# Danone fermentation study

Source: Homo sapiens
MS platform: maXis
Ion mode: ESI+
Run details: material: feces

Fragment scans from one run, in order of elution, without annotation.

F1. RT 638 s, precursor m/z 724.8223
87.0434 155
99.0810 50
101.0702 47
175.1354 38
438.2971 42
563.3788 39
588.5345 36
685.4366 354
686.4387 200
687.4430 34
706.1518 586
706.4872 459
706.8148 278
707.1655 105
721.4673 82
721.5108 80
721.8238 49
722.1725 61
722.5179 60
723.1652 118
724.8218 999

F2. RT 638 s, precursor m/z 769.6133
91.0406 19
101.0727 22
101.0864 19
102.0700 23
115.0809 21
173.1168 21
175.1312 20
284.2719 32
356.1929 27
402.9104 23
446.2972 32
621.4238 26
701.5455 23
706.1481 29
706.4833 49
706.8196 31
744.1786 27
750.1564 20
763.2847 20
765.6192 24
766.0002 27
766.1711 22
766.5844 27
766.6691 19
767.2702 20
767.3993 19
767.5294 26
769.6183 999

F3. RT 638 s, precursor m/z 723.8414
81.0311 104
87.0446 329
101.0717 136
117.0899 109
175.1307 121
283.2659 159
337.1082 101
341.2031 109
343.8971 104
350.2326 116
389.2464 96
467.3098 101
685.4339 999
686.4393 322
706.1500 685
706.4917 645
706.8220 102
707.1467 102
720.4667 111
720.6324 134
721.5109 248
721.5645 99
722.1752 96
723.8367 334

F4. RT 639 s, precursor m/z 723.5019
81.0335 160
87.0427 638
115.0745 177
117.0878 153
175.1321 215
200.1206 204
203.1307 199
233.1784 173
283.2628 350
284.2655 177
679.4626 155
685.4388 999
686.4404 456
706.1420 500
706.4875 644
706.8237 144
720.6282 372
721.0250 197
723.4929 959

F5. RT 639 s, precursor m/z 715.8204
87.0429 104
117.0920 145
231.1588 86
233.1714 77
258.1615 75
276.8408 109
283.2656 73
287.1748 93
287.6890 104
315.2021 95
316.2109 84
335.2215 104
389.2524 102
438.7835 116
497.3385 81
545.3455 70
554.3746 72
583.3945 109
602.0952 90
712.1547 73
712.4872 147
712.8158 132
712.9619 98
712.9807 113
713.2713 78
713.5333 104
713.8206 89
715.8134 999

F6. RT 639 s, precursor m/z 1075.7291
80.0523 30
87.0444 81
158.9996 31
200.1231 31
242.2839 33
715.8088 29
838.9966 36
989.6954 43
996.0292 33
1022.3722 30
1037.3531 46
1046.7080 40
1046.9666 29
1047.7521 153
1048.2468 83
1048.7407 52
1052.7433 29
1053.2261 66
1053.7133 77
1054.6537 35
1071.2715 41
1071.7618 57
1073.0354 29
1073.2545 150
1073.3982 52
1073.7646 240
1073.9153 30
1075.7317 999

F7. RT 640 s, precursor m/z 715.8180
81.0309 43
99.0804 61
157.1226 64
243.1646 42
267.1811 77
296.1878 43
363.9176 57
389.2520 53
409.2639 44
530.3561 44
554.3651 57
646.4324 49
679.4648 69
707.4875 61
712.1222 66
712.4737 152
712.8115 79
713.4565 50
713.5093 67
713.8331 94
714.1628 225
715.8217 999

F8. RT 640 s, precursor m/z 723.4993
87.0442 284
99.0785 185
117.0899 125
175.1330 148
258.1630 150
283.2631 255
284.2724 148
295.8567 118
325.2207 148
685.4374 999
686.4416 316
706.1472 414
706.4561 203
706.8179 157
720.6510 128
721.1738 127
721.4951 107
721.6286 109
723.4980 492

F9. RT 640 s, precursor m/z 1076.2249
87.0474 45
99.0802 42
101.1022 31
147.0003 33
200.1267 53
229.1435 36
337.1066 32
341.2019 39
365.1371 33
680.4321 31
706.4677 32
977.0114 29
989.1725 46
989.6371 36
1047.7178 111
1048.2339 84
1048.7271 91
1049.2532 44
1053.2437 70
1054.2292 46
1064.6953 29
1072.2699 42
1072.7716 70
1073.2627 124
1073.3977 43
1073.7557 196
1074.2550 160
1076.2279 999

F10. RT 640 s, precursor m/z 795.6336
125.0970 28
234.8399 28
365.1468 45
399.3397 43
431.0645 29
474.3108 32
485.2922 33
513.3608 43
559.0160 31
706.4854 62
706.8246 32
707.1802 35
740.8093 39
747.4972 98
748.5045 48
760.4257 32
765.5160 31
780.0474 39
791.5468 62
791.6621 45
791.8742 31
792.0364 129
792.5711 33
793.2081 36
793.4912 356
793.8060 34
793.8841 33
795.6354 999

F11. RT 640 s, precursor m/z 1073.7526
81.0316 622
87.0435 199
117.0919 158
158.9703 163
203.1295 316
261.1619 153
287.1841 209
529.8704 173
610.1576 224
703.9774 184
706.4858 270
706.8223 163
735.4751 209
787.1898 184
795.5891 173
804.7905 189
853.3005 168
858.1004 204
861.2863 163
877.4333 173
971.6901 163
1028.8864 194
1047.7292 194
1053.2042 229
1067.3870 168
1070.7644 194
1071.2319 240
1073.7556 999

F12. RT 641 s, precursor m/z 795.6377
90.9762 31
310.2808 61
337.1045 26
345.7318 26
501.3034 26
661.4601 28
690.4528 40
706.1597 40
706.4905 69
706.8197 42
707.1614 47
745.6082 27
746.5273 26
790.9865 26
791.4847 32
791.5452 31
791.8631 46
792.0468 36
792.5859 30
792.7950 27
793.0034 34
793.1995 26
793.3058 56
793.4930 450
793.6317 38
793.7910 32
793.8884 28
795.6358 999

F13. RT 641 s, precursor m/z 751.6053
213.1133 68
365.1310 63
445.2633 61
447.3211 55
465.3138 58
471.3142 81
475.2882 60
505.3419 73
619.4140 77
706.1492 239
706.4844 273
706.8170 135
707.1528 124
725.1586 165
725.4997 225
725.8371 238
726.1453 65
748.1660 65
748.5127 97
748.5858 71
748.8533 58
749.0252 92
749.5092 623
749.5873 102
749.7688 73
749.8440 401
749.9980 102
751.6138 999

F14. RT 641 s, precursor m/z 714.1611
81.0301 292
99.0819 481
117.0914 372
175.1322 378
255.1515 299
305.8733 396
313.1995 432
316.2000 469
365.2303 341
385.2409 432
387.2440 311
438.7950 280
445.2853 323
447.2966 439
466.2826 305
496.3278 268
497.3401 299
647.5535 274
679.4758 299
698.4623 378
702.3077 299
711.4733 798
711.5643 286
711.7203 530
711.7923 999
712.1389 542
712.4653 505
714.1664 804

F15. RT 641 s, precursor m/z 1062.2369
87.0445 80
102.0749 62
159.1377 69
255.1653 80
258.1638 64
261.1714 80
352.9711 69
359.0833 62
426.3292 67
475.2999 71
516.8511 64
570.3206 71
655.4717 78
706.4487 69
706.4968 67
737.5053 106
1002.6930 76
1010.2455 71
1024.6921 94
1028.7831 67
1038.7306 78
1039.2054 69
1048.0393 73
1058.2585 69
1059.2369 80
1059.7466 83
1060.2513 103
1062.2325 999

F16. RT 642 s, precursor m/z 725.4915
81.0291 22
87.0438 76
117.0899 40
233.1764 28
264.1774 21
305.8659 32
408.2705 21
496.3274 24
679.4584 21
685.4417 171
686.4421 63
687.4407 28
706.1545 194
706.4829 182
706.8203 94
707.1537 45
721.4999 24
722.5046 23
723.1714 148
723.5030 215
723.5839 31
723.8386 185
725.4943 999

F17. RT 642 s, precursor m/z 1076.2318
87.0441 38
197.1139 21
203.1380 22
229.1439 27
282.0689 22
284.8384 19
313.1989 21
319.1955 19
329.1997 18
445.2908 19
746.1967 18
796.5433 19
854.5699 20
856.6182 18
861.2996 36
861.4738 19
970.1718 20
973.6668 19
1019.2514 19
1047.7308 75
1048.2433 39
1048.7421 46
1053.2205 83
1073.2606 160
1073.3422 24
1073.7620 109
1074.2617 86
1076.2328 999

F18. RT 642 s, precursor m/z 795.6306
87.0443 35
175.1342 34
226.1210 49
309.2788 73
401.3023 37
467.3078 33
481.3959 29
549.3924 30
560.0250 29
635.4319 36
706.4939 49
706.8297 41
707.1647 30
730.4676 30
747.5048 77
763.0184 29
791.5322 40
792.0280 58
792.1996 40
792.5397 101
792.6658 40
792.7381 38
793.0330 41
793.0726 37
793.1880 35
793.4944 424
793.6411 41
795.6298 999

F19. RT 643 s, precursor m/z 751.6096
87.0450 78
273.1662 121
286.8495 52
418.2733 76
429.2889 57
445.2857 47
496.8336 63
679.4545 55
706.1588 80
706.4840 161
706.8151 81
725.1466 179
725.4275 68
725.4909 170
725.8304 181
726.1609 51
726.1884 67
747.4694 143
748.5159 87
748.6179 46
748.8741 48
749.0106 57
749.3809 52
749.5033 397
749.6107 131
749.8389 267
750.0882 54
751.6044 999

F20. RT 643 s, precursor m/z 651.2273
337.1051 999
338.1086 241
647.4344 42
648.4480 51

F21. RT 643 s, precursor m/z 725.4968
81.0312 31
87.0447 65
99.0813 21
115.0758 19
117.0907 30
175.1351 22
203.1274 22
229.1419 18
233.1720 27
267.1772 17
273.1881 23
438.2889 19
505.3343 24
573.3591 17
679.4561 33
685.4351 80
686.4355 57
706.1531 83
706.4839 68
706.8190 45
723.1689 108
723.4980 125
723.5833 22
723.8374 189
725.4938 999

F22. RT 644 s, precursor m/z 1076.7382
87.0436 82
99.0791 34
115.0689 26
185.1117 21
203.1232 26
327.1966 22
340.9749 21
359.2004 24
399.2427 46
505.2334 21
706.4875 21
795.5543 23
1023.7045 26
1047.7299 68
1048.2385 60
1048.7305 22
1052.6354 22
1052.7295 26
1053.2202 37
1053.7120 25
1073.1749 34
1073.2528 158
1073.7646 126
1073.9728 27
1074.2627 139
1074.7504 74
1075.1631 34
1076.7408 999

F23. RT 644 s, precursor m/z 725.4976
87.0439 29
99.0793 29
117.0896 34
200.1180 20
215.1467 26
233.1765 18
244.1637 19
267.1788 23
409.2684 18
438.2902 23
496.3207 18
505.3346 20
525.3486 22
641.4352 18
679.4613 49
685.4355 82
686.4461 39
706.1526 54
706.4778 22
706.8249 25
718.8389 19
723.1661 98
723.4958 77
723.8419 117
725.4954 999

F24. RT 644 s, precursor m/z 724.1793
81.0315 293
87.0437 591
115.0764 235
117.0909 265
157.1212 237
175.1335 229
200.1238 207
273.1878 275
283.2615 229
383.2588 243
389.2564 322
409.2686 233
447.2906 310
467.3074 225
496.3342 313
505.3303 320
679.4652 225
685.4347 713
686.4412 215
706.1646 444
706.4856 259
721.5016 408
721.8354 261
724.1740 999

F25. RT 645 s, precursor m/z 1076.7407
87.0446 133
99.0793 23
203.1345 30
218.1754 24
259.1665 28
445.2807 26
561.3564 32
565.4301 22
621.4133 30
622.4289 25
737.4938 32
795.5519 38
873.0898 22
911.6366 33
1027.7129 28
1047.7190 51
1048.2266 32
1048.7242 25
1052.7101 38
1053.2004 51
1053.6958 30
1054.7220 25
1072.6381 25
1073.2366 117
1073.7538 146
1074.2368 113
1074.7720 148
1076.7360 999

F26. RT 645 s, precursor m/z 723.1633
81.0310 481
87.0435 576
157.1223 327
175.1353 402
200.1222 457
215.1458 339
233.1749 391
244.1622 316
267.1787 368
283.2632 620
286.8585 333
305.8719 536
325.2131 339
363.9124 321
467.8147 495
525.3580 452
563.3754 434
621.4185 319
679.4620 431
685.4407 999
686.4346 382
718.5067 321
720.4951 316
720.6152 495
721.5056 663
723.1640 848

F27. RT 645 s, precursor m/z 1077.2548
87.0441 29
337.1046 32
505.3340 32
737.5032 37
738.5266 24
795.5432 26
1052.7217 32
1053.2318 45
1073.2377 64
1073.7726 82
1074.2712 153
1074.7762 86
1075.2715 112
1075.5677 26
1075.7292 598
1077.2473 999

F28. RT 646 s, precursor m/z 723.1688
81.0316 390
87.0447 999
117.0904 601
186.1241 283
283.2649 456
291.2177 285
364.2556 377
371.2401 357
389.2458 326
409.2705 420
429.2795 349
447.2979 347
467.3213 357
496.8321 301
505.3326 293
525.3520 270
622.4229 324
679.4645 438
685.4365 892
686.4454 405
718.1744 321
718.5024 441
723.1658 910

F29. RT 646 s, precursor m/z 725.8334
87.0431 23
99.0798 34
117.0898 25
186.1221 23
233.1739 18
244.1663 21
267.1796 19
273.1880 26
305.8719 22
306.2039 17
325.2171 29
389.2548 30
409.2659 21
409.7671 18
438.2886 18
447.2930 17
496.3238 18
621.4122 24
679.4615 17
685.4359 52
686.4384 31
706.1465 21
723.1707 54
723.4983 70
723.8450 74
724.1778 127
724.2532 17
725.8304 999

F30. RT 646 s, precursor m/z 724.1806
87.0442 462
115.0758 255
117.0911 434
157.1230 322
186.1232 225
233.1764 310
247.8325 283
267.1768 235
313.2011 289
438.2883 222
447.2879 207
467.3081 436
496.3302 432
505.3312 363
525.8546 224
563.3864 259
621.4179 302
679.4657 546
685.4411 563
686.4453 412
706.1436 313
721.4951 209
724.1797 999
